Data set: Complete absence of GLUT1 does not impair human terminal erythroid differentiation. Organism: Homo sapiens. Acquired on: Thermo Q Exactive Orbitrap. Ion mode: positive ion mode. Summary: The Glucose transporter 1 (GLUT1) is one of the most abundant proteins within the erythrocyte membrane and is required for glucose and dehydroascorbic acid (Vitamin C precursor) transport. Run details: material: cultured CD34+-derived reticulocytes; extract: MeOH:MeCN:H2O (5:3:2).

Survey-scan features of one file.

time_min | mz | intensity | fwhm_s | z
1.80 | 261.0877 | 5.3e4 | 11 | -
1.80 | 238.0709 | 4.2e4 | 2 | -
1.80 | 185.1535 | 4.1e4 | 3 | -
1.80 | 240.1091 | 3.7e4 | 9 | -
1.80 | 119.9573 | 3.3e4 | 7 | -
1.80 | 158.0601 | 3.3e4 | 3 | -
1.80 | 97.9693 | 3.3e4 | 5 | -
1.80 | 230.1396 | 3.3e4 | 11 | -
1.80 | 79.0220 | 2.5e4 | 4 | -
1.80 | 91.0580 | 2.5e4 | 5 | -
1.80 | 148.0967 | 2.5e4 | 3 | -
1.80 | 331.1083 | 2.9e5 | 1 | -
1.80 | 259.0372 | 2.6e5 | 1 | -
1.80 | 537.1717 | 2.5e5 | 1 | -
1.80 | 380.2556 | 2.2e5 | 10 | 1
1.80 | 584.2631 | 2.0e5 | 1 | -
1.80 | 160.0426 | 1.4e5 | 1 | -
1.80 | 155.0702 | 1.3e5 | 2 | -
1.80 | 342.0532 | 1.3e5 | 1 | -
1.80 | 300.0637 | 1.2e5 | 1 | -
1.80 | 441.2454 | 1.1e5 | 3 | -
1.80 | 344.0533 | 1.1e5 | 1 | -
1.80 | 210.1464 | 1.1e5 | 1 | -
1.80 | 160.0756 | 1.0e5 | 1 | -
1.80 | 261.0330 | 1.0e5 | 1 | -
1.80 | 300.0427 | 9.8e4 | 1 | -
1.80 | 145.1041 | 9.8e4 | 3 | -
1.80 | 474.6756 | 9.4e4 | 3 | 2
1.80 | 375.0980 | 9.4e4 | 1 | -
1.80 | 337.0032 | 9.4e4 | 2 | -
1.80 | 88.5098 | 8.0e4 | 5 | -
1.80 | 153.9933 | 8.0e4 | 8 | -
1.80 | 196.0603 | 7.6e4 | 2 | -
1.80 | 141.0910 | 7.4e4 | 8 | -
1.80 | 173.5283 | 7.3e4 | 1 | -
1.80 | 92.5041 | 6.8e4 | 7 | -
1.80 | 91.0092 | 6.5e4 | 8 | -
1.80 | 307.0451 | 6.2e4 | 1 | -
1.80 | 109.0653 | 5.4e4 | 12 | -
1.80 | 223.1805 | 5.0e4 | 2 | -
1.80 | 138.9801 | 4.9e4 | 9 | -
1.80 | 151.0754 | 4.9e4 | 3 | -
1.80 | 91.0551 | 4.8e4 | 3 | -
1.80 | 281.1357 | 4.5e4 | 4 | -
1.80 | 234.0971 | 4.3e4 | 9 | -
1.80 | 179.1067 | 4.2e4 | 10 | -
1.80 | 209.1160 | 4.1e4 | 5 | -
1.80 | 283.1524 | 3.9e4 | 6 | -
1.80 | 165.9830 | 3.8e4 | 13 | -
1.80 | 137.9875 | 3.4e4 | 3 | -
1.80 | 117.0702 | 3.4e4 | 3 | -
1.80 | 149.9880 | 3.4e4 | 6 | -
1.80 | 372.1009 | 3.0e4 | 4 | -
1.80 | 265.1044 | 3.0e4 | 3 | -
1.81 | 127.0755 | 1.7e5 | 2 | -
1.81 | 496.3393 | 1.1e5 | 9 | -
1.81 | 152.9949 | 3.9e4 | 8 | -
1.81 | 295.1514 | 3.7e4 | 7 | -
1.81 | 167.0128 | 2.9e4 | 10 | -
1.81 | 274.2010 | 2.6e4 | 4 | -
1.81 | 112.9671 | 1.4e5 | 8 | -
1.81 | 110.5221 | 1.1e5 | 4 | -
1.81 | 123.0442 | 1.0e5 | 3 | -
1.81 | 171.1016 | 1.0e5 | 5 | -
1.81 | 117.0913 | 5.8e4 | 2 | -
1.81 | 100.0117 | 3.4e4 | 14 | -
1.81 | 79.9974 | 3.2e4 | 9 | -
1.82 | 109.5220 | 2.4e5 | 8 | -
1.82 | 117.9598 | 2.3e5 | 8 | -
1.82 | 81.0706 | 2.1e5 | 2 | -
1.82 | 95.0861 | 1.4e5 | 7 | -
1.82 | 98.0141 | 1.3e5 | 6 | -
1.82 | 116.9722 | 1.3e5 | 9 | -
1.82 | 143.9590 | 1.1e5 | 9 | -
1.82 | 120.0114 | 1.1e5 | 1 | -
1.82 | 111.5194 | 1.0e5 | 8 | -
1.82 | 391.1496 | 8.5e4 | 2 | -
1.82 | 78.9997 | 7.5e4 | 8 | -
1.82 | 271.1515 | 7.4e4 | 1 | -
1.82 | 140.9512 | 6.7e4 | 11 | -
1.82 | 68.9944 | 5.2e4 | 14 | -
1.82 | 333.1440 | 4.9e4 | 3 | -
1.82 | 199.9877 | 4.3e4 | 2 | -
1.82 | 125.9643 | 3.7e4 | 5 | -
1.82 | 93.0705 | 3.6e4 | 10 | -
1.82 | 173.0784 | 3.0e4 | 2 | -
1.82 | 111.0444 | 1.8e4 | 2 | -
1.83 | 170.1539 | 2.2e5 | 2 | -
1.83 | 152.1434 | 2.1e5 | 2 | -
1.83 | 182.9852 | 2.0e5 | 50 | -
1.83 | 135.1169 | 1.5e5 | 3 | -
1.83 | 112.5199 | 1.0e5 | 3 | -
1.83 | 153.1274 | 1.0e5 | 3 | -
1.83 | 109.0228 | 9.9e4 | 10 | -
1.83 | 180.1382 | 9.7e4 | 2 | -
1.83 | 222.0759 | 9.0e4 | 2 | -
1.83 | 269.1356 | 8.5e4 | 2 | -
1.83 | 69.9945 | 6.2e4 | 9 | -
1.83 | 181.1222 | 5.8e4 | 13 | -
1.83 | 112.5180 | 4.3e4 | 7 | -
